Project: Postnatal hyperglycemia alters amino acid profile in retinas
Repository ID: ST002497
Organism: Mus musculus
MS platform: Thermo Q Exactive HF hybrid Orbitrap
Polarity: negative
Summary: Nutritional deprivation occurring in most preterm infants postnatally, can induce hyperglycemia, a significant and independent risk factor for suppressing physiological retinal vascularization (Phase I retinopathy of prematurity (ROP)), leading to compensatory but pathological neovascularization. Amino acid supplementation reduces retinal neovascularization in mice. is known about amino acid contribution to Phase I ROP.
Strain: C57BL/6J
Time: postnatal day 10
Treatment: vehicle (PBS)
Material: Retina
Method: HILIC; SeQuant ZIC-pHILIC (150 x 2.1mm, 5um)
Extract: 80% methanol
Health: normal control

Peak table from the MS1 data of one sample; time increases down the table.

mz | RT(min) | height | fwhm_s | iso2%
346.0554 | 9.76 | 1.8e4 | 12 | -
222.0377 | 9.76 | 1.7e4 | 15 | -
174.9914 | 9.76 | 1.7e4 | 18 | -
204.0867 | 9.76 | 1.5e4 | 14 | -
149.0443 | 9.79 | 1.3e5 | 12 | -
99.0439 | 9.79 | 2.4e4 | 16 | -
97.0259 | 9.79 | 1.7e4 | 18 | -
144.0290 | 9.79 | 1.6e4 | 36 | -
211.0004 | 9.81 | 1.0e5 | 13 | -
572.0800 | 9.81 | 4.6e4 | 16 | -
103.0024 | 9.81 | 2.5e4 | 19 | -
163.0237 | 9.83 | 1.3e5 | 14 | -
437.0697 | 9.83 | 3.8e4 | 9 | -
344.0397 | 9.83 | 2.5e4 | 16 | -
246.9806 | 9.83 | 2.3e4 | 19 | -
214.8321 | 9.83 | 1.9e4 | 46 | -
113.0231 | 9.83 | 1.9e4 | 34 | -
201.0871 | 9.83 | 1.7e4 | 11 | -
323.0614 | 9.83 | 1.6e4 | 11 | -
125.8979 | 9.85 | 7.4e4 | 33 | -
109.0395 | 9.85 | 5.7e4 | 15 | -
132.0555 | 9.85 | 4.5e4 | 6 | -
145.0508 | 9.85 | 3.6e4 | 6 | -
224.9985 | 9.85 | 3.1e4 | 20 | -
267.0247 | 9.85 | 3.0e4 | 14 | -
131.0351 | 9.85 | 2.9e4 | 8 | -
186.0775 | 9.85 | 2.4e4 | 5 | -
341.0720 | 9.85 | 2.2e4 | 12 | -
315.0930 | 9.85 | 2.2e4 | 11 | -
148.0504 | 9.85 | 2.1e4 | 6 | -
371.0827 | 9.85 | 2.1e4 | 9 | -
136.0505 | 9.85 | 1.8e4 | 23 | -
401.0570 | 9.85 | 1.8e4 | 12 | -
150.0661 | 9.85 | 1.7e4 | 6 | -
96.9762 | 9.87 | 1.0e5 | 23 | -
252.0653 | 9.87 | 5.2e4 | 20 | -
211.0386 | 9.87 | 4.8e4 | 20 | -
94.9627 | 9.87 | 3.7e4 | 23 | -
145.0606 | 9.87 | 3.6e4 | 19 | -
136.8619 | 9.87 | 3.3e4 | 8 | -
212.8339 | 9.87 | 2.1e4 | 26 | -
325.0407 | 9.87 | 1.7e4 | 24 | -
252.0542 | 9.89 | 4.4e4 | 16 | -
173.0921 | 9.89 | 2.6e4 | 15 | -
223.7976 | 9.89 | 1.9e4 | 15 | -
91.0388 | 9.89 | 1.9e4 | 24 | -
170.0514 | 9.89 | 1.7e4 | 15 | -
308.9947 | 9.89 | 1.6e4 | 11 | -
125.8990 | 9.92 | 1.4e5 | 20 | -
127.8961 | 9.92 | 5.0e4 | 23 | -
164.0376 | 9.92 | 4.3e4 | 13 | -
184.9670 | 9.92 | 3.1e4 | 13 | -
405.0958 | 9.92 | 3.1e4 | 11 | -
166.9563 | 9.92 | 3.1e4 | 15 | -
194.9389 | 9.92 | 3.1e4 | 13 | -
348.0867 | 9.92 | 2.8e4 | 25 | -
134.9719 | 9.92 | 2.8e4 | 12 | -
199.0004 | 9.92 | 2.1e4 | 12 | -
221.7998 | 9.92 | 1.9e4 | 19 | -
162.9590 | 9.94 | 6.2e4 | 12 | -
188.9384 | 9.94 | 5.7e4 | 12 | -
228.9310 | 9.94 | 4.3e4 | 7 | -
122.9663 | 9.94 | 4.2e4 | 13 | -
156.9419 | 9.94 | 3.7e4 | 15 | -
94.9630 | 9.94 | 3.4e4 | 22 | -
215.0554 | 9.94 | 2.4e4 | 6 | -
194.9901 | 9.94 | 1.9e4 | 16 | -
342.0737 | 9.94 | 1.8e4 | 14 | -
93.0177 | 9.99 | 3.4e4 | 26 | -
222.9141 | 9.99 | 2.1e4 | 13 | -
136.8619 | 10.01 | 9.4e4 | 8 | -
176.8250 | 10.01 | 4.4e4 | 7 | -
180.9252 | 10.01 | 4.2e4 | 9 | -
257.8187 | 10.01 | 2.8e4 | 7 | -
255.8216 | 10.01 | 2.6e4 | 9 | -
182.9223 | 10.01 | 2.1e4 | 8 | -
246.8975 | 10.01 | 1.6e4 | 8 | -
178.8144 | 10.03 | 4.2e4 | 15 | -
173.8299 | 10.03 | 2.8e4 | 7 | -
198.8913 | 10.05 | 3.1e4 | 9 | -
176.8163 | 10.05 | 3.0e4 | 15 | -
163.0615 | 10.05 | 3.0e4 | 7 | -
133.0507 | 10.05 | 1.9e4 | 5 | -
121.0508 | 10.05 | 1.9e4 | 9 | -
200.8885 | 10.05 | 1.7e4 | 8 | -
216.7799 | 10.08 | 1.0e5 | 11 | -
142.9160 | 10.08 | 6.0e4 | 17 | -
140.9181 | 10.08 | 5.4e4 | 18 | -
254.9327 | 10.08 | 3.5e4 | 12 | -
145.0508 | 10.08 | 3.3e4 | 9 | -
132.9193 | 10.08 | 2.5e4 | 11 | -
297.0039 | 10.08 | 1.9e4 | 15 | -
134.9163 | 10.08 | 1.9e4 | 8 | -
419.0907 | 10.08 | 1.9e4 | 14 | -
220.7756 | 10.08 | 1.8e4 | 21 | -
212.7850 | 10.10 | 7.1e4 | 11 | -
226.9357 | 10.10 | 4.5e4 | 16 | -
252.9348 | 10.10 | 3.6e4 | 11 | -
138.8744 | 10.10 | 3.6e4 | 7 | -
76.9577 | 10.10 | 3.0e4 | 26 | -
357.0672 | 10.10 | 2.5e4 | 13 | -
152.9381 | 10.10 | 2.3e4 | 11 | -
214.7823 | 10.12 | 1.4e5 | 11 | -
271.9594 | 10.12 | 3.6e4 | 11 | -
218.7769 | 10.12 | 3.3e4 | 13 | -
171.8309 | 10.12 | 2.8e4 | 28 | -
260.9797 | 10.12 | 2.7e4 | 12 | -
222.8566 | 10.12 | 2.0e4 | 18 | -
290.9540 | 10.12 | 1.6e4 | 13 | -
258.7324 | 10.12 | 1.6e4 | 8 | -
269.9614 | 10.14 | 4.7e4 | 13 | -
258.9817 | 10.14 | 2.7e4 | 17 | -
180.9899 | 10.14 | 2.4e4 | 11 | -
330.8610 | 10.14 | 2.0e4 | 9 | -
288.9559 | 10.14 | 1.7e4 | 18 | -
429.1257 | 10.14 | 1.6e4 | 17 | -
254.8815 | 10.17 | 1.2e5 | 11 | -
136.8763 | 10.17 | 7.2e4 | 11 | -
270.7976 | 10.17 | 5.5e4 | 17 | -
161.0556 | 10.17 | 4.1e4 | 14 | -
248.0538 | 10.17 | 2.1e4 | 18 | -
214.8832 | 10.17 | 2.1e4 | 10 | -
188.0666 | 10.17 | 2.1e4 | 14 | -
272.7946 | 10.17 | 1.6e4 | 17 | -
174.0397 | 10.19 | 1.2e5 | 16 | -
252.8835 | 10.19 | 1.2e5 | 13 | -
152.8825 | 10.19 | 1.2e5 | 18 | -
176.8250 | 10.19 | 8.4e4 | 16 | -
118.9170 | 10.19 | 8.4e4 | 13 | -
370.0139 | 10.19 | 5.7e4 | 9 | -
329.9221 | 10.19 | 5.1e4 | 12 | -
372.0119 | 10.19 | 4.7e4 | 9 | -
154.8679 | 10.19 | 3.9e4 | 13 | -
294.9931 | 10.19 | 3.8e4 | 10 | -
276.9310 | 10.19 | 3.4e4 | 12 | -
176.0553 | 10.19 | 3.2e4 | 12 | -
287.9112 | 10.19 | 2.9e4 | 12 | -
222.8589 | 10.19 | 2.6e4 | 22 | -
269.0137 | 10.19 | 2.3e4 | 9 | -
140.8713 | 10.19 | 2.1e4 | 16 | -
328.7563 | 10.19 | 1.9e4 | 13 | -
171.8297 | 10.19 | 1.8e4 | 28 | -
119.9457 | 10.19 | 1.8e4 | 9 | -
230.0662 | 10.19 | 1.7e4 | 15 | -
289.0692 | 10.19 | 1.6e4 | 13 | -
465.1025 | 10.19 | 1.6e4 | 11 | -
230.0030 | 10.19 | 1.6e4 | 22 | -
204.8244 | 10.19 | 1.5e4 | 10 | -
312.9078 | 10.22 | 1.4e5 | 12 | 45
242.0333 | 10.22 | 1.3e5 | 12 | -
206.0298 | 10.22 | 1.3e5 | 14 | -
238.9601 | 10.22 | 1.3e5 | 9 | -
236.9621 | 10.22 | 1.3e5 | 10 | -
97.9719 | 10.22 | 1.2e5 | 15 | -
209.9334 | 10.22 | 1.1e5 | 12 | 36
418.1118 | 10.22 | 1.1e5 | 12 | 31
150.8855 | 10.22 | 1.0e5 | 17 | -
161.0080 | 10.22 | 9.5e4 | 18 | -
227.0592 | 10.22 | 8.9e4 | 14 | -
210.8415 | 10.22 | 6.6e4 | 15 | -
132.9531 | 10.22 | 6.2e4 | 15 | -
256.0491 | 10.22 | 5.5e4 | 38 | -
138.8744 | 10.22 | 5.1e4 | 9 | -
266.8035 | 10.22 | 4.9e4 | 14 | -
311.9117 | 10.22 | 4.2e4 | 12 | -
228.9296 | 10.22 | 4.2e4 | 18 | -
146.8656 | 10.22 | 4.0e4 | 10 | -
72.9419 | 10.22 | 3.8e4 | 9 | -
232.9241 | 10.22 | 3.8e4 | 13 | -
70.9448 | 10.22 | 3.6e4 | 9 | -
246.0195 | 10.22 | 3.5e4 | 14 | -
100.9699 | 10.22 | 3.5e4 | 13 | -
212.9275 | 10.22 | 3.1e4 | 15 | -
229.0571 | 10.22 | 3.1e4 | 16 | -
198.9534 | 10.22 | 2.9e4 | 26 | -
336.8979 | 10.22 | 2.8e4 | 13 | -
211.9854 | 10.22 | 2.7e4 | 17 | -
108.9362 | 10.22 | 2.6e4 | 21 | -
212.8823 | 10.22 | 1.8e4 | 16 | -
148.8626 | 10.22 | 1.8e4 | 9 | -
304.0155 | 10.22 | 1.7e4 | 14 | -
128.8909 | 10.22 | 1.7e4 | 7 | -
406.9020 | 10.22 | 1.6e4 | 21 | -
364.8887 | 10.22 | 1.6e4 | 9 | -
128.8995 | 10.22 | 1.6e4 | 13 | -
159.8440 | 10.22 | 1.6e4 | 12 | -
114.0297 | 10.24 | 1.1e5 | 13 | -
244.0224 | 10.24 | 1.1e5 | 13 | -
262.9954 | 10.24 | 8.8e4 | 10 | -
268.8005 | 10.24 | 7.9e4 | 17 | -
288.9085 | 10.24 | 7.5e4 | 13 | -
246.0567 | 10.24 | 6.8e4 | 17 | -
152.8709 | 10.24 | 5.2e4 | 14 | -
351.0570 | 10.24 | 5.2e4 | 13 | -
158.0326 | 10.24 | 4.3e4 | 12 | -
144.8685 | 10.24 | 4.3e4 | 10 | -
258.9205 | 10.24 | 4.1e4 | 12 | -
154.8796 | 10.24 | 3.8e4 | 17 | -
118.9505 | 10.24 | 3.6e4 | 26 | -
252.9411 | 10.24 | 2.5e4 | 9 | -
148.0321 | 10.24 | 2.3e4 | 13 | -
135.8936 | 10.24 | 2.2e4 | 17 | -
353.0542 | 10.24 | 2.2e4 | 12 | -
161.8411 | 10.24 | 1.8e4 | 13 | -
262.7835 | 10.24 | 1.8e4 | 10 | -
390.8856 | 10.24 | 1.7e4 | 13 | -
95.9845 | 10.24 | 1.6e4 | 20 | -
344.0750 | 10.27 | 1.2e5 | 10 | 39
285.0450 | 10.27 | 9.4e4 | 13 | -
226.9356 | 10.27 | 8.1e4 | 10 | -
260.9974 | 10.27 | 7.8e4 | 12 | -
136.8905 | 10.27 | 7.2e4 | 14 | -
208.8444 | 10.27 | 5.0e4 | 17 | -
192.0504 | 10.27 | 4.1e4 | 7 | -
212.8386 | 10.27 | 3.6e4 | 14 | -
310.9273 | 10.27 | 3.6e4 | 14 | -
113.9877 | 10.27 | 2.4e4 | 21 | -
326.7591 | 10.27 | 2.3e4 | 15 | -
284.0487 | 10.27 | 2.1e4 | 13 | -
189.0758 | 10.27 | 2.1e4 | 13 | -
126.9024 | 10.27 | 1.9e4 | 20 | -
294.0286 | 10.27 | 1.7e4 | 16 | -
321.0010 | 10.27 | 1.7e4 | 13 | -
178.8220 | 10.27 | 1.6e4 | 17 | -
134.8649 | 10.29 | 1.5e5 | 25 | -
164.8350 | 10.29 | 1.3e5 | 5 | -
174.8262 | 10.29 | 1.1e5 | 26 | 76
74.9607 | 10.29 | 8.8e4 | 24 | -
201.8012 | 10.29 | 5.0e4 | 7 | -
174.0115 | 10.29 | 3.8e4 | 20 | -
308.9302 | 10.29 | 3.4e4 | 13 | -
89.0383 | 10.29 | 2.6e4 | 26 | -
138.8589 | 10.29 | 2.3e4 | 32 | -
91.0385 | 10.29 | 1.9e4 | 10 | -
193.8146 | 10.29 | 1.9e4 | 20 | -
97.0206 | 10.29 | 1.9e4 | 7 | -
191.0664 | 10.29 | 1.8e4 | 31 | -
110.0235 | 10.29 | 1.5e4 | 36 | -
206.0006 | 10.29 | 1.5e4 | 10 | -
174.9849 | 10.31 | 4.5e4 | 35 | -
185.0116 | 10.31 | 4.3e4 | 14 | -
366.0570 | 10.31 | 3.5e4 | 14 | -
100.0108 | 10.31 | 2.7e4 | 51 | -
204.0036 | 10.31 | 2.2e4 | 11 | -
175.0713 | 10.31 | 2.0e4 | 20 | -
159.0651 | 10.31 | 1.9e4 | 15 | -
225.9857 | 10.31 | 1.6e4 | 8 | -
136.8620 | 10.33 | 1.4e5 | 25 | -
226.9334 | 10.33 | 1.3e5 | 18 | -
169.8325 | 10.33 | 8.7e4 | 25 | -
68.9945 | 10.33 | 3.6e4 | 23 | -
89.0079 | 10.33 | 2.2e4 | 20 | -
272.9534 | 10.33 | 2.2e4 | 12 | -
338.0728 | 10.33 | 1.8e4 | 5 | -
261.0545 | 10.33 | 1.7e4 | 13 | -
167.8356 | 10.36 | 8.2e4 | 26 | -
288.1197 | 10.36 | 6.0e4 | 15 | -
274.9502 | 10.36 | 2.0e4 | 18 | -
214.9946 | 10.38 | 7.4e4 | 11 | -
124.9997 | 10.38 | 4.1e4 | 14 | -
93.0177 | 10.38 | 3.3e4 | 8 | -
181.0277 | 10.38 | 3.0e4 | 5 | -
216.9916 | 10.38 | 2.9e4 | 11 | -
91.0386 | 10.38 | 1.9e4 | 11 | -
198.8913 | 10.38 | 1.6e4 | 8 | -
664.1181 | 10.38 | 1.5e4 | 18 | -
125.8981 | 10.40 | 1.0e5 | 48 | -
255.8216 | 10.40 | 3.1e4 | 7 | -
239.0295 | 10.40 | 3.0e4 | 7 | -
172.0715 | 10.40 | 1.6e4 | 7 | -
179.0176 | 10.42 | 4.0e4 | 10 | -
257.8188 | 10.42 | 3.2e4 | 7 | -
94.9964 | 10.45 | 3.2e4 | 11 | -
241.0185 | 10.45 | 2.2e4 | 10 | -
219.0106 | 10.45 | 1.7e4 | 7 | -
168.0267 | 10.45 | 1.5e4 | 13 | -
203.0528 | 10.47 | 4.5e4 | 13 | -
80.0105 | 10.47 | 4.4e4 | 59 | -
243.0456 | 10.47 | 1.7e4 | 11 | -
96.9762 | 10.50 | 9.7e4 | 56 | -
239.1143 | 10.50 | 6.7e4 | 15 | -
116.9273 | 10.50 | 6.0e4 | 7 | -
194.9389 | 10.50 | 3.6e4 | 17 | -
134.9719 | 10.50 | 2.8e4 | 14 | -
211.0005 | 10.52 | 5.6e4 | 11 | -
194.9902 | 10.52 | 5.0e4 | 17 | -
122.9663 | 10.52 | 4.7e4 | 17 | -
172.0717 | 10.52 | 3.6e4 | 20 | -
98.9478 | 10.52 | 3.5e4 | 7 | -
344.1095 | 10.52 | 2.3e4 | 17 | -
154.0263 | 10.52 | 2.3e4 | 13 | -
152.9794 | 10.52 | 1.9e4 | 19 | -
174.9537 | 10.52 | 1.8e4 | 14 | -
162.9589 | 10.54 | 7.9e4 | 14 | -
82.9529 | 10.54 | 5.5e4 | 17 | -
156.9420 | 10.54 | 4.5e4 | 17 | -
166.9563 | 10.54 | 4.3e4 | 16 | -
136.8619 | 10.54 | 4.2e4 | 6 | -
274.9808 | 10.54 | 4.2e4 | 10 | -
173.9564 | 10.54 | 2.5e4 | 16 | -
222.9141 | 10.54 | 2.5e4 | 16 | -
223.7977 | 10.54 | 2.3e4 | 22 | -
84.9500 | 10.54 | 2.0e4 | 9 | -
132.0555 | 10.54 | 1.6e4 | 8 | -
299.0009 | 10.54 | 1.5e4 | 11 | -
211.0692 | 10.54 | 1.5e4 | 11 | -
144.9743 | 10.57 | 1.3e5 | 32 | -
387.0778 | 10.57 | 1.2e5 | 14 | -
188.9384 | 10.57 | 6.7e4 | 14 | -
107.0350 | 10.57 | 5.6e4 | 8 | -
228.9311 | 10.57 | 4.8e4 | 14 | -
184.9669 | 10.57 | 3.7e4 | 17 | -
94.9959 | 10.57 | 3.4e4 | 27 | -
154.9462 | 10.57 | 3.3e4 | 16 | -
211.0828 | 10.57 | 2.5e4 | 17 | -
234.9830 | 10.57 | 2.4e4 | 13 | -
256.9909 | 10.57 | 2.3e4 | 16 | -
156.9539 | 10.57 | 1.6e4 | 11 | -
189.0871 | 10.59 | 1.5e5 | 14 | -
95.9789 | 10.59 | 1.4e5 | 154 | -
221.7998 | 10.59 | 2.1e4 | 29 | -
203.0099 | 10.59 | 2.0e4 | 16 | -
302.0724 | 10.61 | 2.3e4 | 16 | -
254.6972 | 10.64 | 8.1e4 | 15 | -
205.8317 | 10.64 | 1.6e4 | 19 | -
357.0672 | 10.66 | 1.3e5 | 13 | -
239.0766 | 10.66 | 9.5e4 | 22 | -
766.1088 | 10.66 | 5.9e4 | 15 | -
381.0309 | 10.66 | 4.9e4 | 18 | -
373.0555 | 10.66 | 4.5e4 | 15 | -
364.0519 | 10.66 | 4.2e4 | 22 | -
282.0649 | 10.66 | 3.6e4 | 23 | -
368.0373 | 10.66 | 3.2e4 | 11 | -
229.1299 | 10.66 | 2.8e4 | 15 | -
431.1038 | 10.66 | 2.6e4 | 13 | -
149.0443 | 10.66 | 2.6e4 | 22 | -
258.0079 | 10.66 | 2.3e4 | 8 | -
112.0109 | 10.66 | 2.2e4 | 50 | -
203.8335 | 10.66 | 1.9e4 | 21 | -
421.1132 | 10.66 | 1.5e4 | 10 | -
401.0569 | 10.68 | 8.2e4 | 17 | -
192.0357 | 10.68 | 5.0e4 | 11 | -
382.0625 | 10.68 | 2.6e4 | 18 | -
130.0133 | 10.68 | 2.5e4 | 50 | -
272.0227 | 10.68 | 1.9e4 | 13 | -
236.0041 | 10.71 | 9.7e4 | 23 | -
93.0177 | 10.71 | 3.7e4 | 26 | -
158.0423 | 10.71 | 3.0e4 | 12 | -
327.0564 | 10.71 | 1.9e4 | 22 | -
293.0837 | 10.71 | 1.5e4 | 8 | -
358.1351 | 10.73 | 8.1e4 | 12 | -
292.0159 | 10.73 | 4.3e4 | 12 | -
204.0326 | 10.73 | 3.5e4 | 21 | -
305.0952 | 10.73 | 2.4e4 | 9 | -
253.0307 | 10.73 | 2.2e4 | 22 | -
220.0276 | 10.73 | 2.1e4 | 18 | -
259.0906 | 10.73 | 1.8e4 | 9 | -
499.1071 | 10.73 | 1.7e4 | 9 | -
218.0775 | 10.73 | 1.6e4 | 24 | -
271.1020 | 10.76 | 1.2e5 | 11 | -
127.8960 | 10.76 | 5.9e4 | 48 | -
486.0557 | 10.76 | 5.6e4 | 15 | -
118.0724 | 10.76 | 3.9e4 | 15 | -
134.0460 | 10.76 | 2.8e4 | 44 | -
232.0819 | 10.76 | 2.3e4 | 12 | -
328.0878 | 10.76 | 1.9e4 | 9 | -
311.0977 | 10.76 | 1.8e4 | 16 | -
370.1461 | 10.76 | 1.8e4 | 14 | -
131.0337 | 10.79 | 4.0e4 | 25 | -
212.8339 | 10.79 | 3.6e4 | 28 | -
436.1648 | 10.79 | 3.2e4 | 11 | -
314.1041 | 10.79 | 2.7e4 | 13 | -
88.0240 | 10.81 | 1.2e5 | 8 | -
297.0774 | 10.81 | 9.0e4 | 12 | -
309.1087 | 10.81 | 7.2e4 | 20 | -
118.0262 | 10.81 | 5.2e4 | 9 | -
202.0711 | 10.81 | 5.2e4 | 15 | -
322.0775 | 10.81 | 4.1e4 | 9 | -
304.0671 | 10.81 | 4.0e4 | 11 | -
466.2039 | 10.81 | 2.9e4 | 12 | -
298.1140 | 10.81 | 2.7e4 | 11 | -
194.8675 | 10.81 | 2.3e4 | 24 | -
91.0388 | 10.81 | 1.9e4 | 25 | -
442.1675 | 10.81 | 1.7e4 | 13 | -
131.0579 | 10.84 | 1.4e5 | 6 | -
74.0235 | 10.84 | 1.3e5 | 13 | -
298.0356 | 10.84 | 4.8e4 | 15 | -
231.0979 | 10.84 | 3.9e4 | 25 | -
168.0420 | 10.84 | 3.6e4 | 16 | -
307.1132 | 10.84 | 3.4e4 | 19 | -
214.8320 | 10.84 | 3.4e4 | 32 | -
394.1464 | 10.84 | 2.7e4 | 12 | -
545.2525 | 10.84 | 2.1e4 | 15 | -
234.0071 | 10.84 | 2.1e4 | 15 | -
230.0662 | 10.84 | 1.8e4 | 14 | -
142.0497 | 10.84 | 1.7e4 | 15 | -
124.9868 | 10.84 | 1.7e4 | 12 | -
139.9833 | 10.86 | 1.1e5 | 15 | -
274.1769 | 10.86 | 7.8e4 | 16 | -
165.0571 | 10.86 | 3.8e4 | 12 | -
